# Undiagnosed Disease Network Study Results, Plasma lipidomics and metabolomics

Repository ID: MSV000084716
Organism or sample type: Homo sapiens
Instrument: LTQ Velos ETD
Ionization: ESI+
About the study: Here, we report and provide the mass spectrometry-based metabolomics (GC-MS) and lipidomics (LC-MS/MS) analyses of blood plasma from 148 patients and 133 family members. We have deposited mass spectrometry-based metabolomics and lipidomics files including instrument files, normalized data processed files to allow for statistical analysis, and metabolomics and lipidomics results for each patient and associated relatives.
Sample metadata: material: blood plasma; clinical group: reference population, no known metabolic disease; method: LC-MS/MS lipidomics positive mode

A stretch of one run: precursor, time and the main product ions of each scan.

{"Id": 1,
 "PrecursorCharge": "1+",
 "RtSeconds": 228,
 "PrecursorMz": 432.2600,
 "moz": [415.239,414.328,397.211,381.264,355.223,302.211,157.146,113.128],
 "y": [100.0,12.1,15.7,4.2,4.4,4.8,4.7,5.4]}

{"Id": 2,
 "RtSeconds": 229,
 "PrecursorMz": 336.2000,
 "moz": [319.194,318.195,301.164,300.268,294.254,291.147,290.184,285.189,278.262,276.107,248.218,222.218,123.070,115.114],
 "y": [43.0,100.0,13.1,8.7,6.1,9.4,10.3,6.1,12.4,14.4,6.4,15.4,10.3,11.5]}

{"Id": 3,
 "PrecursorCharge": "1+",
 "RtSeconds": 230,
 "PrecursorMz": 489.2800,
 "moz": [480.773,472.277,471.319,470.427,454.309,453.407,443.349,431.182,429.235,415.319,401.283,359.200,329.141,123.139],
 "y": [44.1,52.9,100.0,8.9,19.2,13.6,8.7,10.4,12.0,7.2,7.8,8.4,7.3,6.8]}

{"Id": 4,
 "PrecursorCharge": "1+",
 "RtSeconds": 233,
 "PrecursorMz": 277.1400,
 "moz": [260.156,259.195,221.097,205.072,203.069,165.212,149.028],
 "y": [4.8,21.4,12.5,40.2,100.0,5.7,91.7]}

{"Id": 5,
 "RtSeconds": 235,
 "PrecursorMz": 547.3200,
 "moz": [538.380,530.358,529.418,528.688,515.351,512.325,511.326,489.443,487.304,459.341,449.312,418.241,417.183,269.134],
 "y": [12.3,78.1,100.0,33.4,9.2,22.7,15.2,17.7,29.8,15.4,9.4,9.6,56.4,8.4]}

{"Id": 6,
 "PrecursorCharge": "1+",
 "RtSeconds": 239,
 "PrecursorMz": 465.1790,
 "moz": [447.303,433.164,409.096,387.173,331.145],
 "y": [9.0,100.0,62.2,64.7,4.4]}

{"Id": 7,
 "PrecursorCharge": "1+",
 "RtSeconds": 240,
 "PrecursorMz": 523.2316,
 "moz": [514.949,506.318,505.361,504.490,487.270,477.362,465.316,463.237,435.269,409.195,393.282,351.239,323.134,279.226],
 "y": [16.7,24.6,100.0,35.6,19.1,13.7,86.6,47.3,24.6,13.5,28.8,14.0,13.8,16.6]}

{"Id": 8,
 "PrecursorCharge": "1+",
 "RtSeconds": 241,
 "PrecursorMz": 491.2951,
 "moz": [475.279,474.440,473.425,460.443,457.296,441.190,434.075,432.331,362.295,157.100,123.058,115.090,113.151,111.149],
 "y": [47.6,100.0,31.7,11.0,36.8,9.2,9.9,29.6,25.3,14.3,17.3,9.4,16.9,8.6]}

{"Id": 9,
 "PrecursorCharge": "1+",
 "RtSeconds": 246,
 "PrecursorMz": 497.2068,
 "moz": [479.258,465.212,447.194,441.154,440.148,419.227,401.222,197.059],
 "y": [29.6,56.5,21.0,6.2,5.1,100.0,43.2,13.8]}

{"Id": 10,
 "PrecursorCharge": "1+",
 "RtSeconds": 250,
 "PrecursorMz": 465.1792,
 "moz": [433.170,409.137,387.203],
 "y": [100.0,63.5,61.6]}

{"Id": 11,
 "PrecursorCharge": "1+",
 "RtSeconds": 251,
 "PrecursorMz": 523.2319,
 "moz": [506.296,505.357,504.484,487.508,477.441,465.201,463.475,435.388,425.249,393.251,363.364,295.129,251.219,193.235],
 "y": [6.2,45.8,18.6,6.1,6.7,100.0,10.2,9.7,6.9,13.5,7.1,7.7,6.0,6.0]}

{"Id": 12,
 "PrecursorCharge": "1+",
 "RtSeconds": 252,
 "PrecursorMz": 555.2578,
 "moz": [546.792,538.387,537.420,497.255,495.315,467.399,465.404,425.219,311.210,253.156],
 "y": [8.4,6.2,15.8,100.0,6.7,5.2,9.3,8.3,4.8,4.1]}

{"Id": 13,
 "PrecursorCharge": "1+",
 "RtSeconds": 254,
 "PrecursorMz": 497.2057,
 "moz": [479.232,465.230,447.228,441.196,419.252,401.240,197.071],
 "y": [30.5,55.6,22.4,5.7,100.0,43.9,13.5]}

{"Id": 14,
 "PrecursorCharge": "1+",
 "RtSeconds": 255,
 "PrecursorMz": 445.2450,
 "moz": [436.876,429.105,428.286,427.305,426.403,410.288,409.323,399.155,385.148,357.268,325.204,313.184,255.149,253.206],
 "y": [23.0,32.3,55.9,100.0,10.9,15.8,22.3,19.5,16.8,7.5,11.4,8.6,10.4,7.5]}

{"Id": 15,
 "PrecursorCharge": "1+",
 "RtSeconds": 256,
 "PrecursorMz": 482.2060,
 "moz": [465.237,464.434,463.366,422.199,352.230,351.189],
 "y": [100.0,27.3,12.0,4.7,4.9,4.1]}

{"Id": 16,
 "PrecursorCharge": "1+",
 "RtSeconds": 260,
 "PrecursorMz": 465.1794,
 "moz": [433.200,409.173,387.234],
 "y": [100.0,61.8,61.3]}

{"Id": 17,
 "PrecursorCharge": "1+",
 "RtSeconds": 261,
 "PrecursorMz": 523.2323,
 "moz": [505.437,465.221,464.110,463.110,435.337,365.385,279.198,265.131],
 "y": [14.6,100.0,5.3,12.1,5.6,4.8,4.6,6.1]}

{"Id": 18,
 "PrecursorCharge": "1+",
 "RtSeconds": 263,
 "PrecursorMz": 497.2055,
 "moz": [479.264,465.222,447.204,441.178,440.212,419.260,401.245,197.075],
 "y": [28.4,54.4,21.7,6.2,5.8,100.0,43.0,13.0]}

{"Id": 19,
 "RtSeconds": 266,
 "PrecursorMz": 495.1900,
 "moz": [439.187,369.243],
 "y": [100.0,11.5]}

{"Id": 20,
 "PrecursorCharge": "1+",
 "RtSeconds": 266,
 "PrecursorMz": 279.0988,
 "moz": [261.164,243.213,237.140,233.158,221.114,219.155,205.187,191.126,163.187,151.191,149.192,123.098,109.103],
 "y": [100.0,13.4,6.0,8.2,11.0,9.9,5.9,5.7,4.8,4.1,5.6,7.0,4.0]}

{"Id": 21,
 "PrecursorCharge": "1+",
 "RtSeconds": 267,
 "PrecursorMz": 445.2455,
 "moz": [436.820,429.214,428.277,427.349,426.348,410.420,409.452,401.279,399.446,387.280,385.030,381.308,357.257,313.352],
 "y": [18.6,29.3,42.2,100.0,9.3,9.2,31.7,9.1,13.2,6.3,15.5,9.5,8.2,6.3]}

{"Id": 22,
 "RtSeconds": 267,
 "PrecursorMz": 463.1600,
 "moz": [463.164,407.101,351.039,275.008],
 "y": [28.2,100.0,20.9,13.8]}

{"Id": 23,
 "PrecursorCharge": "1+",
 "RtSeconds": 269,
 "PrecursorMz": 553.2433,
 "moz": [535.384,495.249,493.149,479.340,466.207,465.149,423.291],
 "y": [7.6,100.0,5.6,4.3,13.0,19.3,4.7]}

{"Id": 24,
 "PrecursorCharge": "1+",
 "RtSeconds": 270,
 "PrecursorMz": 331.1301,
 "moz": [313.167,275.075,231.067,227.019,181.055,174.985,101.048,83.072],
 "y": [10.0,100.0,41.4,9.6,5.9,67.3,5.1,10.6]}

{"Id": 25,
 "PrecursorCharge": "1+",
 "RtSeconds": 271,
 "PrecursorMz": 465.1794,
 "moz": [433.199,409.189,387.221,331.210],
 "y": [100.0,27.3,64.5,4.0]}

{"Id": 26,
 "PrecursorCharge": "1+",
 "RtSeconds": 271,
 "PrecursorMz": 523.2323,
 "moz": [505.355,465.167],
 "y": [6.7,100.0]}

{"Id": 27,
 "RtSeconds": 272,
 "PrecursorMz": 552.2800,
 "moz": [544.008,535.383,534.377,533.562,492.335,465.243,157.133],
 "y": [5.8,12.4,9.2,7.9,4.4,100.0,5.8]}

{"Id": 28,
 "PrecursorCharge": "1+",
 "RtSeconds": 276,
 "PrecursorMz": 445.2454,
 "moz": [436.889,429.118,428.274,427.189,410.365,409.365,401.310,399.481,387.298,385.221,367.921,261.261,238.984,185.235],
 "y": [59.5,46.0,39.7,100.0,11.0,23.1,8.1,9.8,7.8,14.3,8.1,8.0,8.2,7.8]}

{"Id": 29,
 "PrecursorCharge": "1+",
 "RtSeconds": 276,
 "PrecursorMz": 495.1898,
 "moz": [439.134,369.214],
 "y": [100.0,12.5]}

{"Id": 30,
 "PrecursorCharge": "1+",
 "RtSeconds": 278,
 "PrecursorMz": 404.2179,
 "moz": [387.202,386.362,385.332,369.257,341.234,329.259,327.255,157.046,123.141,115.078,99.072],
 "y": [100.0,22.0,7.6,11.0,9.5,4.8,6.7,6.0,4.5,4.7,10.4]}

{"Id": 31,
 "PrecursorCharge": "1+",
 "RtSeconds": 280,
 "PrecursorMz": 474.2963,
 "moz": [464.981,457.246,456.336,455.474,439.326,438.499,437.440,423.307,411.140,399.219,397.228,387.202,255.117,169.129],
 "y": [5.2,100.0,20.9,19.9,30.3,7.5,8.1,5.6,8.4,5.2,6.1,36.8,8.7,5.5]}

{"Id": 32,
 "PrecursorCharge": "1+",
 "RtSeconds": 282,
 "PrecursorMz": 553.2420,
 "moz": [535.355,495.254,493.396,479.325,465.314,453.325,423.256,365.249,309.231,295.172,251.207],
 "y": [22.6,100.0,8.9,4.3,7.2,4.2,9.7,6.5,6.4,4.3,4.0]}

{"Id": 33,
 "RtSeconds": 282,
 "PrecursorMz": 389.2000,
 "moz": [389.197,333.136,332.133,277.072,175.015],
 "y": [36.7,100.0,26.5,4.5,4.1]}

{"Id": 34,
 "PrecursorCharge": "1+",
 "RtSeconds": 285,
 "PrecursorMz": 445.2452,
 "moz": [436.846,429.129,428.378,427.284,400.343,399.433,391.328,387.313,386.353,385.219,381.178,363.186,315.207,265.184],
 "y": [52.7,42.6,29.2,100.0,9.4,26.6,10.3,10.4,11.6,10.2,19.9,11.6,8.5,21.3]}

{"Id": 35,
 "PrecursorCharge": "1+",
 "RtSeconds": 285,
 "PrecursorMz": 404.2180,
 "moz": [387.260,386.394,385.404,369.312,359.323,341.232,329.357,327.344,169.131,157.120,125.124,99.088],
 "y": [100.0,25.4,8.9,19.1,5.5,7.9,5.3,5.3,4.9,4.5,6.6,9.6]}

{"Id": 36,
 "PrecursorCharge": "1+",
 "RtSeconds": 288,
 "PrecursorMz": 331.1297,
 "moz": [313.238,275.058,231.078,227.126,181.064,175.002,101.071],
 "y": [9.4,100.0,39.4,9.8,6.6,64.6,5.2]}

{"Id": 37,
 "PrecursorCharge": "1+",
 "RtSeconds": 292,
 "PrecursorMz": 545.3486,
 "moz": [528.366,527.344,526.394,510.277,509.396,487.192,485.238,469.431,457.333,455.460,447.272,425.328,415.214,357.178],
 "y": [63.6,100.0,11.5,17.2,13.8,26.7,31.4,11.3,15.9,12.3,10.0,14.0,25.1,10.5]}

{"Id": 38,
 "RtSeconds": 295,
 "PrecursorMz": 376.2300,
 "moz": [359.197,358.367,357.369,341.206,320.142,319.188,299.084,169.099,157.058,141.158,115.092,113.030,99.065,97.070],
 "y": [100.0,22.9,7.3,30.3,32.3,15.0,8.5,9.4,52.1,6.9,7.8,12.2,37.0,10.7]}

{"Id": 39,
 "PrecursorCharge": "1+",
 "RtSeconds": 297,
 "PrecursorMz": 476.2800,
 "moz": [459.304,458.521,457.391,441.167,416.338,413.358,401.264,399.300,346.252,181.130,157.172,139.144,123.087,113.149],
 "y": [100.0,27.3,16.4,19.8,7.1,5.2,4.3,9.0,14.0,5.8,9.5,4.1,10.7,9.6]}

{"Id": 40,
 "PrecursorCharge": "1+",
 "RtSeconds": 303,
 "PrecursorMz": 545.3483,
 "moz": [545.356,528.297,527.378,526.524,510.454,509.519,488.279,486.520,485.233,482.039,457.362,450.119,449.200,415.250],
 "y": [100.0,51.7,95.2,21.0,16.6,12.4,16.9,17.5,25.5,12.1,17.4,20.3,11.5,25.0]}

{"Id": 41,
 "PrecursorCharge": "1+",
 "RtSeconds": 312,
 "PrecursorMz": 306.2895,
 "moz": [289.138,288.177,278.190,271.248,264.210,260.260,249.169,243.208,207.150,193.137,169.031,157.159,123.091,101.112],
 "y": [100.0,87.4,7.9,12.0,6.6,17.6,7.1,21.5,6.8,9.4,7.7,8.0,7.8,9.1]}

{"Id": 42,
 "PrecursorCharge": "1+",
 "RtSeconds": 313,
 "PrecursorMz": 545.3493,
 "moz": [536.241,528.285,527.374,526.683,510.496,489.108,487.473,485.182,469.309,445.287,415.216,389.349,387.363,281.252],
 "y": [38.4,69.2,100.0,22.4,21.1,18.5,36.6,30.2,16.9,25.7,28.6,17.8,18.0,15.2]}

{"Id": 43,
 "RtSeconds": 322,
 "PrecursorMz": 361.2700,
 "moz": [344.169,343.218,287.269,271.292,269.222,259.207,203.171,201.141,171.175,157.110,147.123,131.102,119.043,117.125],
 "y": [11.8,37.4,29.6,13.5,100.0,12.6,68.6,15.0,12.5,13.1,10.3,16.3,11.5,13.1]}

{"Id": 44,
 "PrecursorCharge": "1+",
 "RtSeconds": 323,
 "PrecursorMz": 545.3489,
 "moz": [536.957,536.211,528.384,527.406,510.501,509.684,507.480,487.326,478.353,429.279,415.357,345.162,325.271,322.011],
 "y": [39.6,100.0,26.1,58.1,13.2,24.1,10.3,14.0,24.5,9.2,10.2,9.4,9.8,9.0]}

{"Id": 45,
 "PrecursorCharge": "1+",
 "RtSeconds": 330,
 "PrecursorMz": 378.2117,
 "moz": [361.176,360.246,343.163,322.187,248.199,157.056,141.170,123.023,115.050,113.061,111.084,101.065,99.116,97.059],
 "y": [66.4,100.0,29.7,32.9,44.6,49.4,34.5,27.8,67.4,55.5,57.5,32.8,69.7,54.9]}

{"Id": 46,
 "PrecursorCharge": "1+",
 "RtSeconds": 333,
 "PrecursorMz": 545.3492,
 "moz": [528.250,527.326,510.456,485.334,471.451,468.531,445.182,441.215,401.369,397.276,357.301,285.095,273.312,269.264],
 "y": [23.4,100.0,40.0,22.2,14.9,15.0,34.3,13.4,12.8,12.9,14.4,15.6,28.9,13.4]}

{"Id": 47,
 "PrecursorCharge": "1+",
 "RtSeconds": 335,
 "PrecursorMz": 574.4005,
 "moz": [565.364,557.327,556.493,555.512,539.292,538.497,521.283,514.290,497.313,444.224,401.331,197.145,195.205,177.117],
 "y": [40.9,100.0,65.0,30.7,45.6,14.2,6.5,7.8,10.1,12.7,6.7,6.8,6.4,6.5]}

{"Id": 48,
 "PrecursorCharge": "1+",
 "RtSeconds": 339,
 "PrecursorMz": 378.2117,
 "moz": [361.221,360.319,359.376,343.024,318.219,248.066,157.069,141.039,123.142,115.064,113.032,101.054,99.026,97.088],
 "y": [78.0,100.0,36.8,28.7,23.1,56.4,48.1,24.2,39.1,40.0,43.2,27.1,48.4,38.6]}

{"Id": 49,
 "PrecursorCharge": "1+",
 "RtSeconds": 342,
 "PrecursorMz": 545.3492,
 "moz": [528.340,527.338,509.733,501.457,487.393,485.360,469.314,457.337,446.279,444.680,441.357,273.252,272.214,253.246],
 "y": [31.9,100.0,14.5,19.0,12.0,18.8,12.5,28.1,12.8,19.7,11.7,56.1,42.5,13.8]}

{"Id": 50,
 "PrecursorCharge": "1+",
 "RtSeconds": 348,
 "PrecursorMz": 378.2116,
 "moz": [361.201,360.277,318.244,248.164,157.143,142.173,141.026,123.091,115.128,113.047,111.021,101.091,99.050,97.064],
 "y": [87.3,100.0,23.9,36.9,60.7,20.2,25.5,44.4,65.6,52.8,31.1,33.1,78.8,55.2]}

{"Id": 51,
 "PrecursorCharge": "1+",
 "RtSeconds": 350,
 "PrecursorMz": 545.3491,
 "moz": [528.376,527.377,526.498,510.319,501.382,447.336,446.330,444.404,415.511,301.231,291.220,285.189,283.279,184.109],
 "y": [62.5,100.0,37.5,22.1,7.9,10.6,13.4,8.1,12.1,7.8,11.9,14.3,10.6,14.3]}

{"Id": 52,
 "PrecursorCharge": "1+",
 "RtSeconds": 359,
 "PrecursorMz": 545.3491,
 "moz": [528.366,527.355,526.420,513.440,510.364,509.381,487.456,485.293,457.309,445.091,415.272,186.203,185.161,184.096],
 "y": [26.7,100.0,75.6,7.0,14.8,7.1,13.2,6.2,6.4,7.0,7.3,6.0,6.8,21.1]}

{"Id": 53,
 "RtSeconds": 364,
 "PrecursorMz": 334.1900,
 "moz": [317.178,316.346,299.185,274.343,171.146,169.152,167.139,157.094,149.139,131.126,123.139,114.967,113.139,109.020],
 "y": [100.0,58.7,10.6,13.8,25.1,21.9,12.9,29.1,11.8,11.0,16.8,19.1,19.3,19.3]}

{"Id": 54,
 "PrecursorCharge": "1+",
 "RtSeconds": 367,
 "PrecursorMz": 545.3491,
 "moz": [528.495,527.502,526.450,501.382,463.569,457.370,441.323,425.353,388.258,373.815,339.356,281.142,269.325,186.145],
 "y": [81.1,36.8,100.0,20.8,16.9,18.2,17.3,14.4,36.4,17.3,15.4,21.7,16.9,15.0]}

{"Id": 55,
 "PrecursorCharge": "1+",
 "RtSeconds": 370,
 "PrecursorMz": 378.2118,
 "moz": [361.276,360.314,359.257,322.243,248.179,157.090,141.179,123.069,115.038,113.042,101.102,99.120,97.132,85.093],
 "y": [85.2,100.0,31.7,29.6,34.6,51.9,25.5,37.7,45.5,42.9,22.9,64.9,29.3,19.2]}

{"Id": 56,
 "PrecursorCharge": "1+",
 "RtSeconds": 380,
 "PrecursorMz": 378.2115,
 "moz": [361.285,360.305,359.429,318.266,262.222,248.191,157.102,141.092,123.097,115.089,113.101,111.117,101.117,97.055],
 "y": [50.3,100.0,31.8,14.4,14.8,25.1,34.0,28.4,25.7,30.7,40.9,17.5,24.1,46.3]}

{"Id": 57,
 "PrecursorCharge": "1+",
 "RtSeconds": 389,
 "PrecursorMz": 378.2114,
 "moz": [361.270,360.335,359.325,343.247,248.169,157.102,142.126,141.169,123.070,115.026,113.154,111.136,99.065,97.076],
 "y": [46.2,100.0,17.7,14.1,26.2,29.5,14.6,28.9,22.7,32.1,21.6,14.6,38.8,24.0]}

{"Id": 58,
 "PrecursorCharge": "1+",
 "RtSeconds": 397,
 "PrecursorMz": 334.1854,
 "moz": [317.126,316.262,299.243,288.352,169.110,167.131,157.123,149.094,115.116,113.066,109.095,101.078,99.080,97.110],
 "y": [100.0,70.9,25.2,10.9,24.7,18.0,19.2,14.1,29.6,12.3,12.2,22.5,14.6,27.0]}

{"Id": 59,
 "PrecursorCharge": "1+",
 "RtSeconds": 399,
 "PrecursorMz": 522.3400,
 "moz": [186.078,185.077,184.073],
 "y": [26.9,40.4,100.0]}

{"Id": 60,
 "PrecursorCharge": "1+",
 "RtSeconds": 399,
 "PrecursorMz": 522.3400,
 "moz": [504.339,503.439,186.029,185.044,184.067],
 "y": [100.0,27.9,22.5,33.9,79.7]}

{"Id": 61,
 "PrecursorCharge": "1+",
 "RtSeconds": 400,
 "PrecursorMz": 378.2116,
 "moz": [361.226,360.282,359.349,343.100,342.021,248.256,157.009,141.094,137.140,123.150,115.108,113.044,99.074,97.075],
 "y": [42.8,100.0,36.8,18.4,14.1,18.7,20.0,17.4,12.8,19.4,29.4,24.7,30.7,29.8]}

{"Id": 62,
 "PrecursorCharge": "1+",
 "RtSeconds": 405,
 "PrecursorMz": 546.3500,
 "moz": [546.344,528.336,527.332,186.077,185.077,184.073,105.110,104.107],
 "y": [8.6,4.6,10.4,10.8,27.6,100.0,9.9,37.8]}

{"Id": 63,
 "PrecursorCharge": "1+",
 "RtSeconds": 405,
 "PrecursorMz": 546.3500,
 "moz": [528.363,527.405,185.076,184.107],
 "y": [19.2,100.0,5.6,21.2]}

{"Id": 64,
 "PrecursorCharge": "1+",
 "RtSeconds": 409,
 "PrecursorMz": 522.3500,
 "moz": [522.345,504.335,186.078,185.077,184.073,105.110,104.107],
 "y": [12.8,7.9,20.2,35.2,100.0,11.0,37.1]}

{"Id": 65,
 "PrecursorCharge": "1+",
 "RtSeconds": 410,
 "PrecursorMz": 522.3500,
 "moz": [504.253,503.448,185.081,184.152],
 "y": [29.6,100.0,9.3,29.5]}

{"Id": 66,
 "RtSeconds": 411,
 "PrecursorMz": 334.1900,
 "moz": [317.220,316.212,215.228,171.147,169.118,157.056,149.156,123.141,115.129,113.076,109.136,101.086,99.038,97.121],
 "y": [100.0,82.7,16.8,22.9,19.9,15.5,15.9,15.6,21.0,16.0,16.6,31.0,21.8,16.2]}

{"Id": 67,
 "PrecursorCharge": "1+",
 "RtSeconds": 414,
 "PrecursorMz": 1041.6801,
 "moz": [625.490,624.512,623.535,535.391,534.398,522.355,521.387,520.437,504.368,503.392,502.390],
 "y": [15.4,46.8,28.6,8.1,5.8,30.0,100.0,90.0,4.5,15.6,13.1]}

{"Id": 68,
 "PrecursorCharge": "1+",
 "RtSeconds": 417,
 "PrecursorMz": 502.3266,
 "moz": [484.373,443.321,361.353],
 "y": [100.0,58.1,28.5]}

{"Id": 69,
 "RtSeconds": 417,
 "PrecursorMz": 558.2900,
 "moz": [558.292,502.260,499.222,104.107],
 "y": [32.5,4.8,72.6,100.0]}

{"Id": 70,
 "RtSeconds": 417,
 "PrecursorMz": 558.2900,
 "moz": [541.390,540.485,539.483,506.818,502.258,499.256,372.296],
 "y": [5.4,10.4,6.1,6.2,5.9,100.0,4.5]}

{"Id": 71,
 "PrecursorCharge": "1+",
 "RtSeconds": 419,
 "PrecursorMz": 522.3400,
 "moz": [522.345,504.335,186.078,185.077,184.073,105.110,104.107],
 "y": [24.5,11.8,28.5,37.8,100.0,13.6,42.1]}

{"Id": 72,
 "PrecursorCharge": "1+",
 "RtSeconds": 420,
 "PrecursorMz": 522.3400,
 "moz": [504.402,503.431,502.437,186.095,185.115,184.099],
 "y": [100.0,26.0,4.0,4.4,9.1,20.3]}

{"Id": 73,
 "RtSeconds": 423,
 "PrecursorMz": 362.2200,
 "moz": [345.198,344.318,327.308,302.227,243.156,232.173,157.180,123.126,115.076,113.068,111.114,101.137,99.108,97.097],
 "y": [100.0,27.8,8.6,9.8,5.8,6.4,15.0,12.3,8.0,15.0,10.4,12.4,21.2,12.1]}

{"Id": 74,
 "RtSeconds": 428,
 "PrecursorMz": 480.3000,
 "moz": [463.374,462.326,461.384,460.493,339.314,338.331,337.311],
 "y": [4.2,100.0,58.9,6.4,22.0,19.8,8.5]}

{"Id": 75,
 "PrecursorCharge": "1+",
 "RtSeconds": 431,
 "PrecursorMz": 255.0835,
 "moz": [237.878,237.176,236.199,227.274,219.175,213.100,209.071,197.093,195.162,181.128,177.172,167.137,153.172],
 "y": [4.4,100.0,9.9,4.3,23.3,18.6,22.4,6.4,53.4,7.1,5.9,11.6,4.7]}

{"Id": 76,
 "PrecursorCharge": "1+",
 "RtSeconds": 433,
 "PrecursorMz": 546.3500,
 "moz": [546.356,528.345,184.073,104.107],
 "y": [20.2,10.2,100.0,44.2]}

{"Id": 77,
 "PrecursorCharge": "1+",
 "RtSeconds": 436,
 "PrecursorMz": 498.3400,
 "moz": [186.078,185.077,184.073,104.107],
 "y": [29.6,38.0,100.0,5.6]}

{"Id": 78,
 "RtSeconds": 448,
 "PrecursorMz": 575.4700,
 "moz": [557.559,556.595,539.536,521.547,465.429,463.408,461.451,445.502,389.396,377.413,373.430,279.280],
 "y": [100.0,6.0,20.1,8.9,4.2,7.7,5.4,4.5,5.9,6.9,5.5,4.5]}

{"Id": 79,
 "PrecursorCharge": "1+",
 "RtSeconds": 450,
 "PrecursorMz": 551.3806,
 "moz": [551.382,492.307,368.315,346.333,146.982],
 "y": [20.7,100.0,6.0,58.9,96.5]}

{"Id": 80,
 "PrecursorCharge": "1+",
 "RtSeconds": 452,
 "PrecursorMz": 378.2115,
 "moz": [361.195,360.333,359.414,343.254,342.395,320.147,248.085,157.128,141.179,123.161,115.078,113.147,101.074,99.100],
 "y": [74.9,100.0,19.0,18.8,18.9,15.8,35.7,26.9,16.6,21.3,33.5,28.9,27.9,65.3]}

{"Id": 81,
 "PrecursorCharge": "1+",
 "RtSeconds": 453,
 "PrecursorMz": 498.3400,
 "moz": [498.345,480.335,186.078,185.077,184.073,105.110,104.107],
 "y": [10.1,5.5,18.2,33.6,100.0,10.9,37.8]}

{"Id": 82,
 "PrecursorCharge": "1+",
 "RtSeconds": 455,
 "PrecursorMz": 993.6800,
 "moz": [601.476,600.479,599.485,512.376,511.370,510.354,498.343,497.386,496.421,480.346,479.351,478.366],
 "y": [27.3,44.6,26.0,4.2,7.0,6.1,49.3,100.0,75.3,8.1,15.6,11.7]}

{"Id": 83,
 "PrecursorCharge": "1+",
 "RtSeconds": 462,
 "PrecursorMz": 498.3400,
 "moz": [498.346,480.335,186.078,185.077,184.073,105.110,104.107],
 "y": [22.6,10.9,24.9,36.2,100.0,13.4,43.6]}

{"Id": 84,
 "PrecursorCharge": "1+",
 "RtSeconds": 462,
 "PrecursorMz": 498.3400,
 "moz": [480.365,479.402,186.084,185.057,184.071,104.113],
 "y": [72.7,100.0,4.4,11.7,33.7,8.0]}

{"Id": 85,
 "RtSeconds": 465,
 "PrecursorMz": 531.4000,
 "moz": [513.445,512.461,185.100,184.120],
 "y": [33.8,100.0,7.2,22.3]}

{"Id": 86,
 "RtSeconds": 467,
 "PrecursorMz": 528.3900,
 "moz": [528.393,510.382,184.073,104.107],
 "y": [38.6,10.4,100.0,40.8]}

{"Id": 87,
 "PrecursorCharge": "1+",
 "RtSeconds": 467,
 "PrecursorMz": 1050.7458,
 "moz": [530.403,529.399,523.359,522.356,511.389,504.345,185.077,184.073,104.107],
 "y": [15.2,54.2,15.2,51.9,9.3,9.3,4.5,100.0,59.9]}

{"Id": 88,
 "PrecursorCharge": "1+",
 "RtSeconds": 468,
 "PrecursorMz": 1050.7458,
 "moz": [632.522,625.478,543.427,536.380,529.412,528.755,522.383,511.404,504.385],
 "y": [35.9,37.6,6.7,7.5,95.2,8.7,100.0,15.5,15.1]}

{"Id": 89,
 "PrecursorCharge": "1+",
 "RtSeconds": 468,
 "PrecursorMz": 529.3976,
 "moz": [512.392,185.077,184.073,105.110,104.107],
 "y": [9.2,18.0,100.0,7.0,36.7]}

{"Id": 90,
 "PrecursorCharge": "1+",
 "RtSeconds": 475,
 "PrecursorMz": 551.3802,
 "moz": [533.551,532.637,515.495,492.405,491.514],
 "y": [17.6,4.4,4.0,100.0,7.8]}

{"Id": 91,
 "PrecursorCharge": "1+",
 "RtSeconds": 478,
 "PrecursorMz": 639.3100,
 "moz": [639.311,583.248,582.245,527.186,526.183,395.091,394.089,393.086],
 "y": [15.3,100.0,37.2,29.2,20.1,7.6,9.2,6.2]}
